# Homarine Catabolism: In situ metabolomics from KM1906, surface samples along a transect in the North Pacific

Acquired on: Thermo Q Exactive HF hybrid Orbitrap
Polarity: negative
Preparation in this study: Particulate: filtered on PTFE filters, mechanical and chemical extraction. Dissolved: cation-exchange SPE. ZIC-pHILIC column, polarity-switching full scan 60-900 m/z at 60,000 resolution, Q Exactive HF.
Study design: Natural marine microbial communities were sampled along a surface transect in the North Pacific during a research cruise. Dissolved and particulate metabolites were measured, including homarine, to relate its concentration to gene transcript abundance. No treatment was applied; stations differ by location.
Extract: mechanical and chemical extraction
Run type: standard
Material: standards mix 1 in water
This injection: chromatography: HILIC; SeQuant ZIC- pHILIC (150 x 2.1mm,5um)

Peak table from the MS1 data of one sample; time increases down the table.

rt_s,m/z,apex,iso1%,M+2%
259,99.044,6.2e4,-,-
259,185.154,6.1e4,-,-
260,241.217,1.0e5,-,-
262,109.040,3.4e5,-,-
262,82.029,1.7e5,-,-
262,65.997,1.6e5,-,-
262,211.911,1.2e5,-,-
262,134.035,1.1e5,-,-
262,150.066,1.0e5,-,-
262,107.049,6.1e4,-,-
262,63.991,6.1e4,-,-
263,114.935,2.9e5,-,-
263,61.017,2.7e5,-,-
263,212.236,1.1e5,-,-
264,312.172,5.5e4,-,-
265,129.018,4.9e4,-,-
265,165.040,4.6e4,-,-
266,93.018,6.2e4,-,-
267,283.630,6.0e4,-,-
267,215.083,5.4e4,-,-
267,173.081,4.6e4,-,-
268,91.029,2.3e5,-,-
268,132.056,2.1e5,-,-
268,145.051,1.7e5,-,-
268,136.051,9.8e4,-,-
269,109.040,3.2e5,-,-
269,82.040,2.1e5,-,-
269,68.013,1.6e5,-,-
269,114.019,9.8e4,-,-
269,100.039,7.3e4,-,-
269,113.060,5.1e4,-,-
269,523.287,4.6e4,-,-
271,204.087,9.5e4,-,-
271,111.936,9.2e4,-,-
271,134.972,4.4e4,-,-
271,230.139,3.5e5,-,-
271,292.140,3.2e5,-,-
271,285.271,5.7e4,-,-
272,123.901,9.4e4,-,-
272,112.998,5.8e4,-,-
274,152.034,4.9e4,-,-
275,186.149,3.0e5,-,-
275,160.097,1.9e5,-,-
275,369.301,7.0e4,-,-
275,231.143,6.6e4,-,-
275,127.037,4.7e4,-,-
276,248.150,1.2e5,-,-
277,376.122,1.3e5,-,-
277,276.932,5.8e4,-,-
277,215.082,5.1e4,-,-
278,212.237,5.3e4,-,-
278,293.144,5.2e4,-,-
279,65.013,2.5e5,-,-
279,132.056,2.1e5,-,-
279,111.019,6.7e4,-,-
280,264.109,1.7e5,-,-
280,171.027,6.7e4,-,-
280,63.961,5.2e4,-,-
280,155.946,4.6e4,-,-
281,130.040,1.0e5,-,-
282,151.039,6.1e4,-,-
282,210.931,4.6e4,-,-
282,301.159,4.6e4,-,-
282,135.043,1.8e5,-,-
282,141.937,6.4e4,-,-
282,107.049,5.0e4,-,-
282,117.055,4.4e4,-,-
283,127.075,5.9e4,-,-
284,144.974,9.7e4,-,-
284,143.070,6.4e4,-,-
285,197.042,3.5e5,-,-
285,65.013,1.4e5,-,-
285,111.055,1.2e5,-,-
285,150.066,8.9e4,-,-
285,107.024,7.5e4,-,-
285,114.018,6.3e4,-,-
285,249.970,5.9e4,-,-
285,257.239,5.8e4,-,-
286,170.996,8.3e4,-,-
286,164.034,6.2e4,-,-
286,219.175,5.4e4,-,-
287,61.017,1.0e5,-,-
290,61.000,2.8e5,-,-
290,118.040,7.6e4,-,-
290,159.066,4.9e4,-,-
290,61.036,4.8e4,-,-
291,147.044,1.2e5,-,-
291,88.039,7.4e4,-,-
291,103.039,6.1e4,-,-
291,326.188,5.5e4,-,-
294,113.054,9.8e4,-,-
294,113.060,4.6e4,-,-
297,74.990,5.2e4,-,-
297,219.175,4.6e4,-,-
298,99.925,4.4e4,-,-
299,338.037,1.1e5,-,-
299,312.172,5.0e4,-,-
299,215.083,4.8e4,-,-
300,89.023,2.1e5,-,-
301,114.935,3.0e5,-,-
